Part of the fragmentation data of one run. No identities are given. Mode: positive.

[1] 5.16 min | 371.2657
#	m/z (Th)	I(rel)
1	93.069	655
2	95.085	389
3	105.068	437
4	119.084	549
5	131.084	359
6	133.099	561
7	143.084	483
8	145.099	581
9	147.117	612
10	157.100	663
11	159.115	419
12	169.100	430
13	171.115	478
14	183.116	621
15	185.132	415
16	197.131	699
17	199.146	388
18	211.148	518
19	225.162	368
20	227.142	488
21	335.236	938
22	353.247	999

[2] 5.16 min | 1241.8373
#	m/z (Th)	I(rel)
1	424.306	38
2	425.308	30
3	429.261	475
4	430.263	121
5	629.390	44
6	629.893	36
7	835.534	999
8	836.538	513
9	837.541	160

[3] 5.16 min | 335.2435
#	m/z (Th)	I(rel)
1	155.084	151
2	157.101	164
3	169.099	116
4	170.106	81
5	171.117	205
6	179.083	174
7	183.116	391
8	184.118	82
9	185.130	82
10	194.107	152
11	195.117	141
12	199.147	123
13	207.117	92
14	209.132	999
15	210.133	196
16	211.145	87
17	223.145	107
18	227.143	300
19	235.148	154
20	263.181	115
21	279.171	108
22	317.228	93

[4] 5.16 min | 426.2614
#	m/z (Th)	I(rel)
1	235.144	40
2	245.153	92
3	253.157	80
4	271.169	144
5	307.241	52
6	311.196	42
7	317.228	100
8	325.255	49
9	335.237	367
10	336.239	69
11	353.246	999
12	354.251	259
13	371.258	393
14	372.261	130
15	389.266	125
16	390.236	47
17	390.272	40
18	399.237	66
19	408.245	64
20	408.743	41
21	409.204	72
22	417.247	95

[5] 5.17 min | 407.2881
#	m/z (Th)	I(rel)
1	105.068	219
2	107.084	212
3	119.085	257
4	133.100	185
5	143.084	201
6	145.100	384
7	147.115	323
8	157.100	323
9	159.116	314
10	171.116	247
11	183.115	183
12	197.131	470
13	199.147	409
14	211.147	244
15	213.162	599
16	225.163	257
17	243.137	913
18	307.241	796
19	308.245	251
20	335.236	368
21	353.246	999
22	354.249	282

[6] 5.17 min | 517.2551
#	m/z (Th)	I(rel)
1	95.048	513
2	121.064	271
3	145.065	249
4	159.080	259
5	171.079	286
6	171.114	326
7	173.096	404
8	185.095	999
9	187.110	331
10	197.095	286
11	199.110	652
12	213.090	248
13	223.111	384
14	231.101	341
15	237.126	457
16	243.102	237
17	245.115	523
18	249.127	246
19	263.145	238
20	283.133	307
21	333.183	325
22	351.196	368

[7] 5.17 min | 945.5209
#	m/z (Th)	I(rel)
1	427.245	68
2	429.260	465
3	430.263	154
4	539.224	999
5	540.227	298
6	541.227	51

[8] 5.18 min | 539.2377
#	m/z (Th)	I(rel)
1	291.113	81
2	335.233	94
3	353.248	116
4	384.139	81
5	393.142	67
6	425.172	175
7	427.220	63
8	432.197	113
9	435.212	239
10	443.183	111
11	445.231	205
12	451.240	68
13	461.201	125
14	462.200	83
15	479.204	999
16	480.203	316
17	481.203	141
18	481.244	85
19	497.211	117
20	503.216	84
21	521.212	177
22	522.209	84

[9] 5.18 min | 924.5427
#	m/z (Th)	I(rel)
1	245.116	54
2	249.110	46
3	351.194	48
4	375.197	36
5	379.190	38
6	393.207	33
7	397.197	86
8	403.188	39
9	415.211	66
10	421.201	70
11	439.211	163
12	440.212	40
13	457.220	76
14	499.230	73
15	514.238	36
16	517.242	999
17	518.246	223
18	519.251	62

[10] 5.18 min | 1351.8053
#	m/z (Th)	I(rel)
1	427.245	110
2	429.261	554
3	430.262	175
4	431.265	36
5	447.267	45
6	539.224	515
7	540.228	134
8	541.226	41
9	833.521	107
10	834.528	41
11	835.534	999
12	836.538	349
13	837.542	145
14	838.545	39
15	851.496	62
16	909.457	84
17	910.464	46
18	942.481	40
19	945.499	590
20	946.499	493
21	947.430	38
22	947.506	59

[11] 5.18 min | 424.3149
#	m/z (Th)	I(rel)
1	143.082	107
2	157.099	96
3	171.116	108
4	197.133	108
5	199.145	102
6	211.145	96
7	225.161	146
8	227.142	109
9	235.148	151
10	243.138	134
11	245.153	209
12	253.156	116
13	271.169	198
14	297.179	101
15	317.221	137
16	325.248	107
17	335.235	350
18	351.230	110
19	353.245	999
20	354.249	157
21	371.253	362
22	409.205	270

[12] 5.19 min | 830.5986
#	m/z (Th)	I(rel)
1	353.248	59
2	371.254	38
3	389.267	71
4	407.277	77
5	422.291	33
6	424.305	30
7	427.244	448
8	428.249	75
9	429.260	999
10	430.263	106
11	447.269	50
12	629.384	39
13	629.888	39

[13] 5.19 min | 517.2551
#	m/z (Th)	I(rel)
1	95.048	350
2	159.080	298
3	171.117	231
4	173.095	228
5	185.095	999
6	186.097	243
7	197.095	384
8	197.127	230
9	199.110	438
10	223.111	441
11	227.106	243
12	237.126	234
13	243.099	256
14	245.118	555
15	263.143	260
16	265.160	354
17	283.134	441
18	295.133	260
19	333.186	282
20	337.178	237
21	351.198	328
22	379.188	320

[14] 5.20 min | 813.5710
#	m/z (Th)	I(rel)
1	245.152	54
2	271.169	89
3	307.241	42
4	335.237	158
5	336.240	59
6	353.246	999
7	354.249	298
8	355.254	55
9	369.240	123
10	370.245	35
11	371.258	500
12	372.260	149
13	387.252	115
14	388.255	37
15	389.268	623
16	390.271	208
17	405.261	67
18	407.279	283
19	408.280	83

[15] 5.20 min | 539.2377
#	m/z (Th)	I(rel)
1	335.234	225
2	353.247	457
3	421.202	199
4	425.176	294
5	429.266	168
6	435.215	212
7	443.184	243
8	445.222	297
9	446.228	168
10	453.215	152
11	461.187	253
12	463.239	253
13	479.201	999
14	503.181	333
15	521.206	330
16	537.267	155

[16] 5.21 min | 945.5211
#	m/z (Th)	I(rel)
1	427.244	223
2	428.248	59
3	429.259	357
4	430.265	90
5	445.228	31
6	539.224	999
7	540.230	372
8	541.232	97
9	851.492	46
10	873.494	33
11	909.430	32

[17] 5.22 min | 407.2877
#	m/z (Th)	I(rel)
1	105.069	218
2	107.084	239
3	119.085	227
4	145.099	397
5	147.115	295
6	157.100	279
7	159.115	315
8	163.111	204
9	171.116	267
10	183.116	207
11	185.131	230
12	197.131	523
13	199.145	283
14	209.131	230
15	211.146	228
16	213.162	564
17	225.162	231
18	243.137	999
19	307.241	515
20	308.243	215
21	335.236	358
22	353.247	557

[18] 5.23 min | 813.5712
#	m/z (Th)	I(rel)
1	245.151	153
2	271.172	62
3	307.243	48
4	335.235	171
5	336.238	69
6	353.248	915
7	354.249	201
8	355.259	103
9	369.239	118
10	370.243	53
11	371.258	580
12	372.261	147
13	373.264	67
14	387.254	148
15	388.253	85
16	389.267	999
17	390.271	297
18	391.266	61
19	405.263	135
20	406.260	51
21	407.277	393
22	408.280	104

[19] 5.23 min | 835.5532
#	m/z (Th)	I(rel)
1	427.247	431
2	428.249	165
3	429.260	999
4	430.262	289
5	431.259	39
6	447.272	50

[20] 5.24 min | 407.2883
#	m/z (Th)	I(rel)
1	95.084	178
2	107.087	241
3	119.084	210
4	143.084	230
5	145.100	408
6	147.116	333
7	159.115	314
8	169.100	177
9	183.115	221
10	185.130	185
11	197.131	610
12	199.146	339
13	209.126	200
14	211.149	193
15	213.165	486
16	223.146	201
17	225.164	229
18	243.137	999
19	307.240	649
20	335.238	415
21	353.244	960
22	354.247	206

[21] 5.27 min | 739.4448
#	m/z (Th)	I(rel)
1	71.048	75
2	85.028	354
3	113.059	148
4	127.036	59
5	129.054	582
6	145.049	83
7	147.063	605
8	147.114	91
9	157.100	66
10	163.058	139
11	253.193	999
12	254.196	205
13	271.205	342
14	273.095	74
15	395.295	163
16	396.296	70
17	579.315	369
18	580.316	113
19	663.377	140
20	721.418	594
21	722.419	254
22	723.423	75

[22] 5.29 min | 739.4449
#	m/z (Th)	I(rel)
1	85.027	255
2	109.100	84
3	113.058	81
4	127.039	63
5	129.053	540
6	147.064	634
7	157.099	84
8	159.116	75
9	163.059	104
10	253.194	999
11	254.197	215
12	255.203	68
13	271.205	262
14	309.120	79
15	395.296	76
16	413.306	72
17	579.316	254
18	580.318	77
19	663.375	182
20	721.417	573
21	722.416	279
22	723.422	77

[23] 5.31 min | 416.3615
#	m/z (Th)	I(rel)
1	81.068	70
2	93.068	72
3	95.085	72
4	105.067	69
5	107.085	89
6	109.102	67
7	114.092	120
8	119.085	71
9	125.097	76
10	126.127	132
11	131.083	92
12	135.115	134
13	145.100	117
14	147.116	177
15	159.119	78
16	161.131	999
17	255.211	413
18	273.221	639
19	274.223	148
20	285.220	73
21	398.340	467
22	399.348	163

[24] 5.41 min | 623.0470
#	m/z (Th)	I(rel)
1	269.937	43
2	289.941	57
3	290.926	50
4	291.940	39
5	331.956	82
6	351.957	69
7	353.953	47
8	373.960	41
9	393.970	162
10	413.978	104
11	415.971	122
12	455.988	238
13	457.983	53
14	475.994	199
15	477.990	335
16	478.990	45
17	540.005	999
18	541.010	169
19	558.015	321

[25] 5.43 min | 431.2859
#	m/z (Th)	I(rel)
1	119.085	53
2	145.101	48
3	147.113	37
4	159.115	34
5	175.145	30
6	199.147	35
7	245.154	31
8	355.262	280
9	356.264	122
10	357.269	54
11	393.208	118
12	394.214	35
13	411.219	207
14	412.224	80
15	429.259	999

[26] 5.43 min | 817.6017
#	m/z (Th)	I(rel)
1	337.252	39
2	355.262	999
3	356.266	281
4	357.269	37
5	371.258	89
6	373.273	970
7	374.277	280
8	375.279	36
9	391.284	39

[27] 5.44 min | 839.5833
#	m/z (Th)	I(rel)
1	355.263	48
2	373.273	45
3	429.261	203
4	430.264	57
5	431.276	999
6	432.279	262
7	433.283	39

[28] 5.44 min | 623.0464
#	m/z (Th)	I(rel)
1	291.940	53
2	331.954	85
3	333.948	51
4	351.961	66
5	355.264	259
6	356.265	57
7	373.270	84
8	393.971	125
9	413.974	95
10	415.972	98
11	431.273	97
12	455.986	187
13	457.982	77
14	475.995	192
15	477.991	364
16	540.005	999
17	541.009	140
18	558.015	244

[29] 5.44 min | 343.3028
#	m/z (Th)	I(rel)
1	81.068	81
2	83.085	68
3	85.103	56
4	95.083	42
5	123.124	50
6	183.173	166
7	240.231	999
8	241.236	228

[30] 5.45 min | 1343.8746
#	m/z (Th)	I(rel)
1	431.277	32
2	837.547	40
3	839.565	999
4	840.568	533
5	841.571	154
6	842.574	30

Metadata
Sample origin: Homo sapiens
MS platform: maXis
Preparation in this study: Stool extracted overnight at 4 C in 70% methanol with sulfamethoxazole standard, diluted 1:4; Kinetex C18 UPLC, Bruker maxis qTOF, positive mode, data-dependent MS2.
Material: feces
Clinical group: ulcerative colitis
Study: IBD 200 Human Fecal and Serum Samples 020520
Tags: human, fecal, IBD
